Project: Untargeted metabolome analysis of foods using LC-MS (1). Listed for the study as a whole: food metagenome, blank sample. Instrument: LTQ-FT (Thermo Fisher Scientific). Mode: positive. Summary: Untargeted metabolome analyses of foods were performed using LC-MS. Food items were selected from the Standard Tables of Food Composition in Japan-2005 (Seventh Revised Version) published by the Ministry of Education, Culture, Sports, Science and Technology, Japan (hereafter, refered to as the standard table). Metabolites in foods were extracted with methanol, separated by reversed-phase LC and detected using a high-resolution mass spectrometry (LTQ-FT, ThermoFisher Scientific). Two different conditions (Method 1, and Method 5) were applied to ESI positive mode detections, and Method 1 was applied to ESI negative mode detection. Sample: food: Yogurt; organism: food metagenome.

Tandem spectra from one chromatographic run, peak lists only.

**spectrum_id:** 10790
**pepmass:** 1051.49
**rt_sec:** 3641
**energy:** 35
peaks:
(459.0346,190)
(518.5260,1000)
(743.6390,507)
(997.1434,534)
(1015.5157,682)
(1029.8986,884)
(1035.4941,190)

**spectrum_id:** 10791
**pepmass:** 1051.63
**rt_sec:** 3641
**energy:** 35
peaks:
(888.7538,1000)
(926.4341,165)
(967.6057,401)
(1021.4766,768)
(1032.0237,228)

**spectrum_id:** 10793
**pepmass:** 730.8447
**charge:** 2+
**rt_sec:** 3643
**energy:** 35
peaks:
(309.2341,397)
(384.0944,214)
(481.4952,296)
(509.3158,372)
(594.2535,562)
(603.1786,322)
(653.4917,558)
(655.4843,157)
(668.5630,145)
(683.2756,457)
(692.0630,1000)
(712.9800,634)
(713.9675,718)
(721.6049,271)
(726.8878,186)
(789.0840,189)
(850.2247,566)
(851.9222,616)

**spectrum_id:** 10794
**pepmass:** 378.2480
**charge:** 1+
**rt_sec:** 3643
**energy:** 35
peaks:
(113.1159,71)
(131.0766,51)
(136.9504,128)
(138.9893,60)
(141.0157,57)
(144.8725,86)
(149.0928,57)
(158.8759,65)
(161.1907,56)
(179.2067,67)
(181.1669,65)
(249.0757,46)
(265.2759,63)
(278.1742,63)
(288.9171,170)
(297.3308,94)
(305.3468,62)
(307.3760,68)
(310.9686,68)
(316.1089,59)
(329.3247,57)
(333.3417,74)
(342.8601,709)
(351.1122,52)
(352.9536,101)
(354.4112,83)
(360.0255,242)
(361.1012,1000)

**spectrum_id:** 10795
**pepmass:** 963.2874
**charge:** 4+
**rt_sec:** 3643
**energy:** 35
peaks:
(862.3161,79)
(905.5659,93)
(934.1336,265)
(1029.0208,194)
(1154.4769,87)
(1195.5957,89)
(1207.3638,242)
(1877.2369,125)
(1900.8795,120)
(1912.7045,75)
(1928.3871,444)
(1942.3243,428)
(1944.3313,155)
(1945.4202,75)
(1949.2640,71)
(1952.0886,381)
(1961.8082,196)
(1962.6788,82)
(1965.8375,154)
(1967.6124,843)
(1969.6532,107)
(1970.9480,131)
(1973.2220,111)
(1981.0441,220)
(1990.1853,494)
(1992.5809,472)
(1993.5865,1000)
(1998.9310,571)

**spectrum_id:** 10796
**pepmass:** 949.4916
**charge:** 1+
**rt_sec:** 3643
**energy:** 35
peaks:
(262.1848,117)
(290.2204,43)
(444.5208,88)
(480.4030,421)
(613.2007,62)
(642.4894,1000)
(858.9501,49)
(899.9100,65)
(902.5527,123)
(931.2661,81)

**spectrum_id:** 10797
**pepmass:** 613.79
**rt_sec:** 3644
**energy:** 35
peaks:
(269.9989,585)
(349.1409,236)
(356.3029,269)
(367.4156,520)
(414.8782,502)
(433.1425,657)
(438.5199,1000)
(479.7414,473)
(490.4642,118)
(525.8631,282)
(553.9017,168)
(567.5440,458)
(570.6400,345)
(572.5395,335)
(577.3323,570)
(578.0347,296)
(595.3563,534)
(596.2473,644)

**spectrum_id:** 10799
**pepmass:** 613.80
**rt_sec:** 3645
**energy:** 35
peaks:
(323.1152,562)
(328.1536,528)
(336.9472,132)
(385.2719,182)
(407.3442,184)
(430.3918,215)
(432.2415,198)
(433.1661,567)
(441.5247,961)
(451.1802,267)
(461.4875,322)
(473.3270,433)
(491.7556,149)
(495.4235,397)
(511.2962,478)
(525.9715,116)
(534.3543,166)
(537.9102,198)
(555.1926,629)
(557.1950,546)
(559.7217,572)
(567.2769,116)
(572.1935,679)
(592.2732,265)
(595.3370,984)
(596.0865,1000)

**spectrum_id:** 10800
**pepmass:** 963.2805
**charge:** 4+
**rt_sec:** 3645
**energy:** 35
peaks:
(867.7880,67)
(984.7876,54)
(1036.8230,63)
(1133.5073,58)
(1137.0248,91)
(1207.1233,165)
(1843.0609,157)
(1894.1189,67)
(1898.9017,74)
(1907.8572,462)
(1918.1854,135)
(1932.0540,93)
(1939.4093,115)
(1941.8199,49)
(1944.3353,1000)
(1954.0417,357)
(1956.7078,66)
(1957.3671,72)
(1962.5120,306)
(1968.4237,50)
(1982.6799,449)
(1985.4827,91)
(1990.7013,68)
(1994.4769,71)
(1995.1381,457)
(1996.5873,172)
(1998.0173,137)
(1998.9684,49)

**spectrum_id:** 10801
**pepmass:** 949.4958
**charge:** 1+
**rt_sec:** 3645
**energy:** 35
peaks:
(300.0375,55)
(452.0042,47)
(480.2524,94)
(624.2215,60)
(642.3412,1000)
(903.1302,44)
(931.3210,55)

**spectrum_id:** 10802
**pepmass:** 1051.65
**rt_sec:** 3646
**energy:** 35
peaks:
(573.6288,472)
(830.6549,1000)
(1010.9069,921)
(1011.5725,737)

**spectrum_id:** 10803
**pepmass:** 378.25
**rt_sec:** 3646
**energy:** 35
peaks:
(144.8558,233)
(147.1011,58)
(151.1490,210)
(153.1456,74)
(154.9567,151)
(161.1047,65)
(169.1279,114)
(176.9699,80)
(225.2197,156)
(243.8047,76)
(247.9761,64)
(251.2006,128)
(253.2988,93)
(271.3195,67)
(273.1729,107)
(282.8979,93)
(289.1707,418)
(311.2896,126)
(314.0020,83)
(320.1962,90)
(328.9667,215)
(332.1687,63)
(333.3621,66)
(342.4122,243)
(343.2068,106)
(346.9842,103)
(360.3024,1000)
(361.1917,848)

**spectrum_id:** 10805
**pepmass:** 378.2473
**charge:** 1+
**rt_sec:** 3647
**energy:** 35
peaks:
(123.0933,132)
(127.1679,65)
(141.0625,72)
(144.9926,361)
(146.9955,66)
(154.9318,106)
(157.1278,180)
(171.1500,96)
(191.1872,58)
(195.1479,73)
(214.1868,97)
(216.7451,105)
(221.0110,73)
(240.1723,99)
(263.2081,88)
(269.1135,130)
(293.2511,57)
(302.2764,96)
(305.1882,85)
(313.2744,59)
(329.2504,152)
(336.9843,189)
(343.2569,411)
(347.2148,125)
(352.0651,66)
(360.3777,1000)
(361.2131,501)
(369.3502,105)

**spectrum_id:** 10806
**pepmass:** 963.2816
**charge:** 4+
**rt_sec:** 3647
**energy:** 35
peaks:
(919.7795,86)
(934.1068,68)
(1776.4664,63)
(1840.5878,61)
(1870.4999,336)
(1901.9720,57)
(1915.4635,200)
(1927.6503,103)
(1938.5646,213)
(1951.2748,83)
(1953.5172,186)
(1960.1766,1000)
(1961.3123,83)
(1969.8219,99)
(1971.1425,262)
(1974.8416,44)
(1977.7408,57)
(1979.1853,180)
(1980.2810,208)
(1982.1388,101)
(1983.0150,61)
(1984.2885,134)
(1987.3734,69)
(1988.1796,257)
(1990.7653,67)
(1991.9926,57)
(1993.7321,46)
(1995.8879,115)

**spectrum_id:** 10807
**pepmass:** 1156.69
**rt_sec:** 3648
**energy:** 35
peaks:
(421.4370,78)
(464.4285,355)
(549.2241,164)
(668.8442,230)
(841.6953,146)
(922.0151,186)
(1036.6613,756)
(1052.9279,1000)
(1112.4346,177)
(1145.2869,154)

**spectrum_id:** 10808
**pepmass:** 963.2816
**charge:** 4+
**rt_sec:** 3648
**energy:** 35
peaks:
(891.5264,236)
(933.5731,358)
(934.4149,535)
(1130.7251,237)
(1137.4146,355)
(1195.5638,192)
(1207.3132,884)
(1378.2462,253)
(1816.8405,217)
(1832.4631,186)
(1882.2426,305)
(1895.1908,297)
(1911.6652,456)
(1914.8484,493)
(1928.7810,217)
(1942.2806,173)
(1947.1913,353)
(1948.0452,319)
(1950.2347,1000)
(1964.7561,214)
(1968.4567,219)
(1980.1427,679)
(1985.0323,388)
(1985.8792,211)
(1986.7794,566)
(1993.3597,356)
(1998.2201,442)
(1998.8749,251)

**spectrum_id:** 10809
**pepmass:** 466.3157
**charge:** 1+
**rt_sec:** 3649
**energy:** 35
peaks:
(373.4505,49)
(412.3546,128)
(430.2874,805)
(448.2251,1000)

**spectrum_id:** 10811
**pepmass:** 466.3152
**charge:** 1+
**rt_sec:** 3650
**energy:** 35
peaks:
(355.2424,53)
(412.3608,213)
(430.3310,973)
(448.1864,1000)

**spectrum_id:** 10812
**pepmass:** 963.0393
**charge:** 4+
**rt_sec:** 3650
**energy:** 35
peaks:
(731.0534,167)
(888.5797,197)
(905.9304,130)
(919.3445,278)
(998.9120,125)
(1137.0632,156)
(1854.0779,169)
(1893.1584,133)
(1918.2010,125)
(1930.8285,1000)
(1941.2659,939)
(1958.9562,220)
(1965.4486,158)
(1967.2504,130)
(1972.4786,807)
(1973.3883,132)
(1974.6188,124)
(1980.9877,142)
(1983.2201,215)
(1983.8912,622)
(1984.8141,227)
(1987.0367,227)
(1988.6832,145)
(1994.7191,137)
(1997.1639,244)
(1998.0466,145)
(1998.8221,164)
(1999.7009,146)

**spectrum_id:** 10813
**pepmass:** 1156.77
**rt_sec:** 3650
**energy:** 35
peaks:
(440.6114,103)
(544.5264,254)
(853.6852,1000)
(977.6984,87)

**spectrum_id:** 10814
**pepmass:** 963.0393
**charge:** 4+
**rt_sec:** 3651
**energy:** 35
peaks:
(900.6157,201)
(906.0551,112)
(919.8074,107)
(934.1636,327)
(1036.7764,136)
(1037.5527,147)
(1137.2867,255)
(1151.7854,100)
(1207.3533,312)
(1792.4792,236)
(1883.9984,163)
(1906.5334,138)
(1913.2975,79)
(1920.8722,89)
(1941.0056,86)
(1947.8412,129)
(1963.7279,192)
(1968.8641,166)
(1969.5494,298)
(1975.3070,887)
(1976.6808,701)
(1979.0270,276)
(1981.1545,84)
(1984.0779,639)
(1993.2698,369)
(1995.3427,102)
(1995.9989,321)
(1999.7819,1000)

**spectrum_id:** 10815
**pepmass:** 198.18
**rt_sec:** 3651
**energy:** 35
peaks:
(68.8969,636)
(70.9385,137)
(71.8848,47)
(81.0579,442)
(82.8863,1000)
(84.9830,139)
(86.0414,158)
(93.0592,457)
(94.9782,291)
(96.8674,750)
(99.1263,120)
(100.0670,280)
(106.9223,576)
(110.8674,289)
(114.0267,340)
(120.9374,357)
(123.0394,60)
(124.1403,73)
(128.0878,595)
(135.0842,64)
(139.1521,192)
(142.1634,183)
(153.0299,161)
(153.9479,75)
(156.9061,168)
(163.0296,357)
(180.0553,849)
(180.9604,226)

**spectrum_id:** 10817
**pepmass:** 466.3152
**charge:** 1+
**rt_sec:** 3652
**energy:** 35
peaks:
(373.4059,52)
(412.4597,182)
(430.3580,847)
(448.1368,1000)

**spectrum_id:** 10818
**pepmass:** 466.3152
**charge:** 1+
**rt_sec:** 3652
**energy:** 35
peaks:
(356.4149,65)
(404.0847,41)
(413.2289,214)
(425.2314,50)
(431.3365,740)
(448.7398,300)
(449.3896,1000)

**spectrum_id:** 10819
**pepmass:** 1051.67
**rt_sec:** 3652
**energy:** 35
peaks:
(645.8364,215)
(997.0981,516)
(1006.0305,1000)
(1027.6238,156)
(1033.6415,749)

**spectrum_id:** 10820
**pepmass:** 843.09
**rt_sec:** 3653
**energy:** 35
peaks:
(252.8338,229)
(349.8176,108)
(703.3453,399)
(742.1591,1000)
(763.7706,131)
(804.9290,418)
(807.3082,107)

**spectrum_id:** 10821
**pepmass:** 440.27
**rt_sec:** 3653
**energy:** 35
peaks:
(181.2356,76)
(199.0514,141)
(223.1724,142)
(251.2341,413)
(265.0956,199)
(277.2929,1000)
(283.2659,98)
(293.2675,145)
(295.0435,467)
(296.9943,250)
(325.2866,217)
(340.0286,393)
(342.2314,166)
(353.3543,110)
(365.3667,252)
(369.2993,510)
(386.4398,198)
(389.2247,474)
(394.6800,186)
(409.3578,339)
(422.0096,562)
(423.4251,600)

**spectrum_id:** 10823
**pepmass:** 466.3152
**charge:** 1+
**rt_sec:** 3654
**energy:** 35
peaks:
(413.3162,192)
(431.2591,684)
(449.2804,1000)

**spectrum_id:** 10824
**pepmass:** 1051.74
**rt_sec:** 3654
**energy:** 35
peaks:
(406.1559,66)
(524.6417,109)
(887.7338,63)
(929.2614,105)
(960.5890,49)
(974.5276,1000)
(1033.5680,147)

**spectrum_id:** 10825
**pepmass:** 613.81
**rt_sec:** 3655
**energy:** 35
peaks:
(578.1928,783)
(596.1768,1000)

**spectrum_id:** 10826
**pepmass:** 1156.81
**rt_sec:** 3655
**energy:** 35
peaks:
(353.7628,98)
(583.1984,77)
(641.5971,73)
(680.4821,45)
(896.7622,125)
(936.6292,80)
(1091.2104,1000)
(1091.8359,270)
(1116.0815,149)
(1129.9221,98)
(1139.1028,186)

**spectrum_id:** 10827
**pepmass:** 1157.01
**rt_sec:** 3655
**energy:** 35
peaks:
(617.6056,194)
(702.3901,852)
(711.5262,227)
(714.8046,564)
(716.6212,436)
(742.2777,534)
(802.6587,200)
(872.6238,242)
(916.3802,146)
(989.0775,552)
(993.4108,115)
(1007.9987,1000)
(1035.7590,377)
(1036.5991,312)
(1055.1735,213)
(1094.6193,259)
(1095.9812,931)
(1131.9397,277)
(1138.3982,506)
(1139.2365,581)

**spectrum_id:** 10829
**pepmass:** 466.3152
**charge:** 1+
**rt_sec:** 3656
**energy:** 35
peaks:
(413.4062,104)
(431.3806,709)
(449.1480,1000)

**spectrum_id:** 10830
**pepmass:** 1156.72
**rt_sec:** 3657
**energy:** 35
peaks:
(698.3062,242)
(841.7155,66)
(1060.3955,151)
(1098.0891,1000)
(1103.3339,172)
(1110.4250,329)
(1123.8972,393)

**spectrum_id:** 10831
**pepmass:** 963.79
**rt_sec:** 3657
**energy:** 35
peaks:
(401.1223,48)
(577.1048,78)
(685.4297,101)
(730.7256,118)
(731.4917,134)
(749.8429,119)
(765.5339,68)
(781.6115,116)
(797.8693,218)
(843.6151,68)
(862.4909,100)
(898.7829,141)
(900.4856,1000)
(906.3024,302)
(910.3615,83)
(919.5327,315)
(920.3912,64)
(921.8311,129)
(928.3275,75)
(929.4118,191)
(934.0816,861)
(935.1689,183)
(936.0286,75)
(945.1779,47)

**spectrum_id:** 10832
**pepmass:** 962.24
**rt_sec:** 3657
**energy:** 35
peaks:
(423.8947,339)
(476.8068,823)
(553.2811,774)
(913.3587,550)
(917.9451,1000)

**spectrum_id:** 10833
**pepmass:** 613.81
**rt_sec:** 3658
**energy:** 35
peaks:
(335.3820,507)
(365.4211,162)
(366.0800,554)
(367.2778,508)
(375.2086,131)
(381.3846,219)
(414.8939,334)
(457.1303,508)
(523.3006,161)
(526.3044,221)
(540.2024,306)
(559.4281,914)
(569.0420,276)
(578.3458,204)
(595.2063,1000)
(596.0843,369)
(596.7606,219)

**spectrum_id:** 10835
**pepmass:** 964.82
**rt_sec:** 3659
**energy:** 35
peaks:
(537.3165,133)
(593.8015,49)
(731.0572,235)
(753.1379,75)
(798.3120,250)
(809.4583,270)
(845.9924,266)
(863.7342,319)
(865.6110,271)
(893.7354,75)
(901.1498,354)
(902.0572,168)
(904.1516,49)
(914.5139,409)
(917.9212,97)
(919.7330,172)
(920.8029,241)
(922.4855,102)
(927.9860,329)
(929.1996,98)
(934.9481,1000)
(935.5916,485)
(941.1475,122)
(951.1728,476)

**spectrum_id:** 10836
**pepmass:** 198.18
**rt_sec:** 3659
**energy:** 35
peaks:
(68.9731,232)
(72.0202,90)
(78.9276,104)
(81.0742,375)
(82.0636,127)
(82.9428,815)
(85.9987,304)
(92.9610,424)
(95.0934,397)
(95.8753,97)
(96.9658,1000)
(100.0227,406)
(106.9520,410)
(109.0604,286)
(109.8568,99)
(110.8871,450)
(114.0452,374)
(115.9408,58)
(120.9473,461)
(125.0125,213)
(127.9972,82)
(134.9782,215)
(142.1275,69)
(155.1120,56)
(156.1070,162)
(163.1649,144)
(180.1657,579)
(181.0482,166)

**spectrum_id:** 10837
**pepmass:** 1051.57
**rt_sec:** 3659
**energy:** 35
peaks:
(317.1183,555)
(729.2445,270)
(950.1115,1000)
(993.7032,805)
(1034.5850,182)

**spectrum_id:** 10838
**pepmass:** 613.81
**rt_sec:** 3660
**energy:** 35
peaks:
(206.1818,70)
(341.7976,175)
(396.9468,216)
(430.3974,234)
(432.9954,65)
(455.1638,65)
(506.8896,142)
(552.9279,420)
(567.1945,479)
(577.0255,1000)
(595.2410,285)
(596.4080,88)

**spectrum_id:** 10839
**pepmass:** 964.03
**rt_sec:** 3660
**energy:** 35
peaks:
(576.9283,43)
(657.3849,59)
(732.2631,71)
(736.5193,60)
(742.2673,96)
(797.8530,123)
(843.6460,40)
(844.3107,154)
(846.4165,59)
(849.9104,113)
(854.8616,117)
(856.0521,49)
(875.0870,63)
(882.0524,98)
(895.7920,82)
(898.8901,247)
(900.7829,541)
(905.8763,112)
(906.7578,73)
(914.3215,82)
(918.4577,42)
(920.1821,54)
(927.2492,165)
(927.9477,48)
(929.4901,94)
(934.3132,1000)
(941.5878,45)

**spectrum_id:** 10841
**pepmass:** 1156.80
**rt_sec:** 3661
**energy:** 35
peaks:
(438.9305,179)
(559.5357,191)
(682.4137,196)
(1121.8270,136)
(1132.1333,1000)
(1137.9226,575)

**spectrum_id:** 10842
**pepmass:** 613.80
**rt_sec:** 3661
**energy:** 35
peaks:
(225.0519,177)
(277.0487,221)
(327.3737,142)
(350.8923,80)
(374.1450,235)
(383.4650,230)
(407.1597,203)
(409.2976,205)
(447.6667,203)
(449.5380,318)
(505.1906,81)
(515.2682,275)
(536.1135,99)
(542.2574,567)
(563.1406,979)
(567.2173,85)
(568.5598,835)
(582.4097,514)
(595.0590,596)
(596.3029,1000)

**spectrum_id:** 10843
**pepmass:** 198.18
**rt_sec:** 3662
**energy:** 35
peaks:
(67.0643,153)
(68.9447,134)
(79.0088,133)
(82.9338,1000)
(83.9093,65)
(91.0995,43)
(92.9249,267)
(94.8811,229)
(96.8588,855)
(99.9279,361)
(104.9981,96)
(106.9159,527)
(108.9457,97)
(111.0458,223)
(114.0037,180)
(121.0599,212)
(123.0746,144)
(125.0458,248)
(127.9823,210)
(135.0689,379)
(137.9362,142)
(139.0712,75)
(140.1690,45)
(157.0388,64)
(178.1601,71)
(180.1576,181)
(181.1463,128)

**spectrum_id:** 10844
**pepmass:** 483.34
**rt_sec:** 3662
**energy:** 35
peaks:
(154.9983,55)
(350.9042,53)
(367.3039,51)
(391.0562,59)
(397.2342,79)
(411.8252,57)
(431.1700,55)
(465.5641,101)
(466.2961,1000)

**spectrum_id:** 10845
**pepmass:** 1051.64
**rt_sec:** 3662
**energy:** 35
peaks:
(380.0703,161)
(742.7727,144)
(892.8357,379)
(930.1180,1000)
(953.3712,224)

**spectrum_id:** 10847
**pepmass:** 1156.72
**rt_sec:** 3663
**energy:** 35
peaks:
(361.9510,159)
(474.8775,257)
(654.4271,499)
(807.1854,316)
(825.0007,498)
(876.5273,335)
(898.8169,257)
(978.3558,221)
(1007.6128,433)
(1139.4324,1000)

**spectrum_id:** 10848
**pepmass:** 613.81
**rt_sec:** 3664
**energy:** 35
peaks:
(200.0480,68)
(253.1810,530)
(295.2703,136)
(314.2164,133)
(328.2053,152)
(430.4487,87)
(442.3185,143)
(449.3961,361)
(451.2728,115)
(466.2334,1000)
(488.7656,77)
(509.3789,302)
(538.5273,152)
(550.2048,115)
(553.6804,246)
(555.1500,402)
(556.2851,968)
(582.2553,239)
(590.3737,614)
(595.2938,106)
(596.0023,349)
(604.5336,567)

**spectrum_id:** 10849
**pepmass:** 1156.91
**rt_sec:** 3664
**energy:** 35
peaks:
(389.8699,472)
(522.2963,199)
(848.7340,1000)
(1020.3546,410)
(1112.4492,274)

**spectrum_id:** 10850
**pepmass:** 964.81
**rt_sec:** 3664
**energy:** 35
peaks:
(441.4204,112)
(490.3417,47)
(575.9599,151)
(597.7278,147)
(797.6475,107)
(836.1516,110)
(836.8497,206)
(847.6475,119)
(854.2556,123)
(856.6316,680)
(863.5435,1000)
(865.1075,51)
(866.5659,208)
(883.0178,604)
(899.5848,83)
(901.5742,208)
(906.7322,366)
(910.8613,62)
(935.0739,859)
(935.6757,111)
(945.9529,158)
